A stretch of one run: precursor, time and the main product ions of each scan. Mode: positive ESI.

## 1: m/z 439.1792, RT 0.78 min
231.0833 999, 354.1678 132, 216.1239 123, 249.1605 117, 221.1284 102, 232.0869 94, 245.1006 89, 229.0334 87, 269.1525 74, 198.1122 68, 251.1378 66, 230.1414 64, 299.1608 59, 275.1072 56, 213.0737 46, 138.0544 44, 242.1040 41, 297.1433 40

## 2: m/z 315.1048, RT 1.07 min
315.1064 999, 137.0236 221, 155.0343 91, 149.0600 79, 247.0112 73, 267.1335 50

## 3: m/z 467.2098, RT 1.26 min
245.0999 999, 213.0753 229, 246.1043 173, 227.0907 78, 303.1110 64, 465.1513 56, 132.1057 55, 230.1434 52, 279.1376 50, 225.0876 48, 285.1412 48

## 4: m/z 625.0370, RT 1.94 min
622.0292 999, 623.0319 176, 540.0057 102, 477.9897 38, 558.0168 34

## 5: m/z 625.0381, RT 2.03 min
622.0294 999, 623.0320 179, 540.0061 104, 477.9895 38, 558.0168 37

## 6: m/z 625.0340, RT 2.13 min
622.0291 999, 623.0318 179, 540.0058 102, 477.9892 38, 558.0164 37

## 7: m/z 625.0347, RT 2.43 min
622.0290 999, 623.0316 176, 540.0056 104, 477.9895 38, 558.0171 35

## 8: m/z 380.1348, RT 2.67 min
254.1024 999, 236.0931 941, 205.0470 407, 255.1063 188, 176.0724 122, 120.0458 121, 111.0434 108, 237.0931 84, 380.1375 80, 200.0724 69, 172.0733 65, 362.1237 53, 127.0362 48, 110.0706 44

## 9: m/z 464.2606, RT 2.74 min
230.1386 999, 212.1270 353, 188.0915 254, 380.2184 226, 378.2032 197, 263.1768 166, 164.1056 165, 426.2237 164, 248.1479 154, 194.1184 121, 198.1131 119, 231.1454 103, 277.1890 101, 267.1325 98, 229.1576 95, 325.2119 95, 293.1820 88, 86.0973 84

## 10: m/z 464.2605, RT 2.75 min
230.1381 999, 212.1289 462, 378.2048 291, 380.2191 281, 194.1188 240, 164.1061 237, 277.1904 226, 188.0915 217, 426.2266 206, 263.1758 196, 267.1335 191, 231.1425 177, 229.1552 173, 248.1512 165, 187.1086 126, 196.1318 125, 410.2293 122, 311.1990 114

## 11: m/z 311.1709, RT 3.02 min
132.0806 999, 206.1179 551, 205.0954 230, 178.0875 152, 159.0938 114, 233.1280 113, 293.1656 103, 133.0845 93, 117.0568 90, 188.0677 81, 311.1709 77, 251.1374 76, 160.0744 74, 177.1032 61, 202.0956 60, 248.1375 51, 149.0139 40, 174.1027 40

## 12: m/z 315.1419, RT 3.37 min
315.1416 999, 149.0573 112, 219.0172 59, 225.1059 53, 105.0343 48

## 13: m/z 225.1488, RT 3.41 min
199.0871 999, 181.0760 971, 154.0651 361, 182.0790 66, 200.0900 59, 155.0618 44

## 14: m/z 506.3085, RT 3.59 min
230.1379 999, 263.1749 568, 422.2635 328, 198.1129 312, 452.2814 299, 311.1955 284, 212.1282 254, 216.1251 251, 248.1466 214, 231.1419 211, 321.1776 189, 196.1343 182, 434.2672 177, 291.1692 165, 293.1872 154, 309.1821 153, 164.1063 148, 343.1354 115

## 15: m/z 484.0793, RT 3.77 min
395.0288 999, 377.0178 639, 303.0494 624, 325.0331 355, 324.0276 272, 396.0350 169, 359.0085 164, 304.0519 114, 185.0403 109, 378.0204 95, 340.9995 65, 397.0251 57, 85.0287 56, 97.0292 44, 419.0343 42, 321.1231 35, 379.0222 33, 127.0390 31

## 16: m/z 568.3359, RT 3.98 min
169.1342 999, 197.1283 472, 70.0663 217, 170.1386 115, 155.0798 86, 198.1343 70, 216.1242 58, 301.2251 57, 169.1092 54, 116.0726 53, 310.2085 53

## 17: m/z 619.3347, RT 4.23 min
540.0062 999, 311.0815 371, 558.0165 357, 477.9890 355, 475.9920 200, 393.9697 164, 455.9866 162, 413.9758 134, 415.9723 125, 331.9535 89, 541.0106 81, 351.9579 68, 289.9423 59, 312.0836 54, 457.9829 48, 478.9863 39, 219.1489 39, 353.9554 38

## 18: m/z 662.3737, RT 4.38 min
245.1135 999, 496.3119 238, 298.1753 217, 397.2428 185, 246.1149 138, 86.0973 120, 583.3225 119, 622.0308 117, 342.1852 96, 455.2660 84, 497.3158 79, 584.3269 68, 70.0664 58, 247.1207 54, 195.1115 50, 199.1080 48, 197.1302 45, 356.1476 44

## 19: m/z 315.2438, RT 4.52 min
131.0498 999, 185.2011 213, 103.0539 176, 149.0593 117, 132.0563 114, 186.2058 64, 315.2451 44

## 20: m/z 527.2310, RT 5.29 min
275.1183 999, 262.1103 287, 276.1216 232, 131.0494 179, 145.0768 147, 261.1029 131, 509.2182 124, 263.1144 114, 477.1916 56, 120.0817 41, 233.1054 38, 510.2264 36

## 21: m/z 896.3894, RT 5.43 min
298.2747 999, 734.3367 357, 896.3915 251, 299.2793 208, 558.3052 190, 735.3381 120, 280.2643 82, 261.0363 72, 559.3115 44, 736.3389 33, 300.2780 31

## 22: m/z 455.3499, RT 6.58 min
313.2729 999, 282.2793 186, 314.2767 152, 335.2603 125, 257.2484 77, 161.1347 67, 95.0843 59, 109.1016 48

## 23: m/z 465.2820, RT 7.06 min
465.2828 999, 463.3252 58, 95.0846 40, 263.2355 39

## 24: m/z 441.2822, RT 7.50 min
441.2846 999, 340.3206 202, 341.3236 87, 283.2603 67, 95.0861 58, 109.1007 53, 219.1752 50, 425.3435 50, 123.1193 47, 102.0933 43, 300.2929 41

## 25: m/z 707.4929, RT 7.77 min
707.4933 999, 184.0731 68

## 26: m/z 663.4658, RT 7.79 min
663.4662 999, 622.0270 27, 133.0852 20, 355.2172 18, 483.2453 14, 184.0739 12

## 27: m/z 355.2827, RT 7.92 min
355.2833 999, 317.1795 297, 335.1883 256, 117.0754 53

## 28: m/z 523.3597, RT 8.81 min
523.3607 999, 521.3498 143, 381.3269 105, 382.3359 65

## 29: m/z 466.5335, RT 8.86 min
466.5344 999, 242.2868 31

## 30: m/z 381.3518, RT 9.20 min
159.1157 999, 145.1022 942, 119.0838 772, 381.3505 609, 133.1034 581

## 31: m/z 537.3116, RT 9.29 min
537.3112 999, 535.3969 295, 535.3630 182, 282.2777 101

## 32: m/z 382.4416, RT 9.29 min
382.4412 999, 109.0281 64

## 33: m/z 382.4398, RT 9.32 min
382.4407 999, 382.3893 49, 382.3403 47

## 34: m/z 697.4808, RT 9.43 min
599.5048 999, 600.5048 584, 597.4917 207, 337.2719 156, 263.2381 155, 601.5060 149, 245.2283 123, 262.2555 87, 107.0855 82, 261.2260 82, 697.4871 78, 599.3951 76, 598.5024 71, 95.0871 68, 123.1179 62, 602.5044 61, 173.0211 60, 133.0989 58

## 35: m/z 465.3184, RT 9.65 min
465.3200 999, 242.2860 623, 139.0741 603, 85.1023 445, 97.1010 440

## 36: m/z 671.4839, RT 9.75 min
671.4864 999, 335.2168 84, 669.4664 47, 337.2373 35, 573.4908 32, 391.2498 26, 668.4620 26, 184.0723 23, 337.2772 22, 338.2785 14

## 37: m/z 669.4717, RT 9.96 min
669.4706 999, 333.2040 88, 389.2320 75, 667.4906 41, 573.4924 41, 667.4604 35, 107.0823 16, 337.2738 16

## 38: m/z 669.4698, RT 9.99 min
669.4725 999, 667.4625 260, 583.4018 111, 337.2756 96, 573.4898 64, 389.2274 59, 333.2025 52, 531.3690 47

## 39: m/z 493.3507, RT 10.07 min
493.3509 999, 383.3133 269, 299.2209 264, 384.3198 131, 405.2982 104, 321.2052 98, 327.2521 80, 85.0995 78, 271.1898 72, 127.1087 68, 293.1736 57, 155.1441 54, 349.2431 50

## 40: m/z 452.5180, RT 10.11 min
452.5198 999, 187.0365 222, 214.2555 50

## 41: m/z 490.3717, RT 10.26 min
490.3706 999, 472.3631 632, 206.0641 310, 473.3648 174, 207.0683 105, 487.3580 74, 474.3668 63, 488.3780 36

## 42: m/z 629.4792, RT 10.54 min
629.4738 999, 317.2082 179, 373.2378 113, 627.4986 69, 371.2224 59, 318.2092 47, 351.2684 46, 411.3455 45, 374.2469 44, 626.4743 44

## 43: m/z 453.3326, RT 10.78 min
187.0363 999, 453.3315 238, 188.0424 191

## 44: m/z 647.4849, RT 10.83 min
647.4872 999, 321.2437 170, 531.4012 157, 327.2503 123, 645.4878 97, 475.3351 67, 560.4364 55, 293.2119 50, 559.4340 43, 71.0861 34, 81.0672 32, 153.1231 31

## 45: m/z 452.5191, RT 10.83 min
452.5182 999, 187.0366 279, 188.0419 42

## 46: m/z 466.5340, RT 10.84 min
466.5354 999, 464.4345 124

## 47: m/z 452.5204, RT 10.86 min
452.5195 999, 187.0369 279

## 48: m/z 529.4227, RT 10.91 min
529.4228 999

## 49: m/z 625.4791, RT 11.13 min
622.0294 999, 623.0320 254, 540.0071 125, 558.0151 46, 625.4810 45, 477.9905 43, 475.9956 34

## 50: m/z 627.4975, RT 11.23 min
627.4980 999, 347.2551 406, 624.0303 139, 625.4808 63, 348.2595 52, 625.0376 38, 345.2378 38, 349.2632 32, 347.2098 31

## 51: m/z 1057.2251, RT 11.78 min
1057.2310 999, 283.2641 440, 284.2665 145, 1054.7430 60, 283.2242 39, 89.0622 37

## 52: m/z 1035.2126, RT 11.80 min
1035.2151 999, 283.2642 605, 284.2701 98, 1032.2208 41

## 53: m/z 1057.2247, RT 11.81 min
1057.2280 999, 283.2642 421, 284.2627 70, 1055.2657 31, 239.2390 29

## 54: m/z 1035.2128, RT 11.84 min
1035.2157 999, 283.2632 507, 284.2689 89, 1032.7382 73, 1033.2322 55

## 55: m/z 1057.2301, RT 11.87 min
1057.2220 999, 283.2627 452, 284.2668 80

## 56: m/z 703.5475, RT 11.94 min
703.5500 999, 321.2434 100, 447.3094 95, 293.2098 86, 615.5084 68

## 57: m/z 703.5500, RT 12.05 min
703.5477 999, 321.2396 97, 447.3003 58, 616.4968 45, 293.2142 37, 448.3126 33, 615.4943 31, 439.3806 23

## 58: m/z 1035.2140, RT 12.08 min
1035.2136 999, 283.2632 761, 284.2652 149, 1032.7378 76, 1033.2283 56, 239.2368 45, 587.4135 26

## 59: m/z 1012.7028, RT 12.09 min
1012.6995 999, 283.2621 783, 284.2680 190, 1010.2181 81, 1010.7587 45, 177.1073 41

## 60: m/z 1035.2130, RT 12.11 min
1035.2156 999, 283.2638 713, 284.2677 118, 1032.7468 52, 1032.2401 35, 587.4235 23

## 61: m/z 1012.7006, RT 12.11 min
1012.6989 999, 283.2635 762, 284.2666 183, 1010.2244 65, 1010.7424 61

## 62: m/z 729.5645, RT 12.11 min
729.5656 999, 321.2393 133, 184.0746 69, 685.4436 66, 319.2270 59, 727.5543 53, 447.3068 46, 322.2444 42, 641.5300 42, 411.3474 37

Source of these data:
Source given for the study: food metagenome
Mass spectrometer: maXis
Preparation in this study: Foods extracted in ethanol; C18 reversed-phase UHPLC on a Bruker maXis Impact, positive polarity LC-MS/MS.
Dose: 10x dilution
Method: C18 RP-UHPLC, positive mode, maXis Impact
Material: food
Extract: ethanol
Title: FOOD Project - Plate 1
Repository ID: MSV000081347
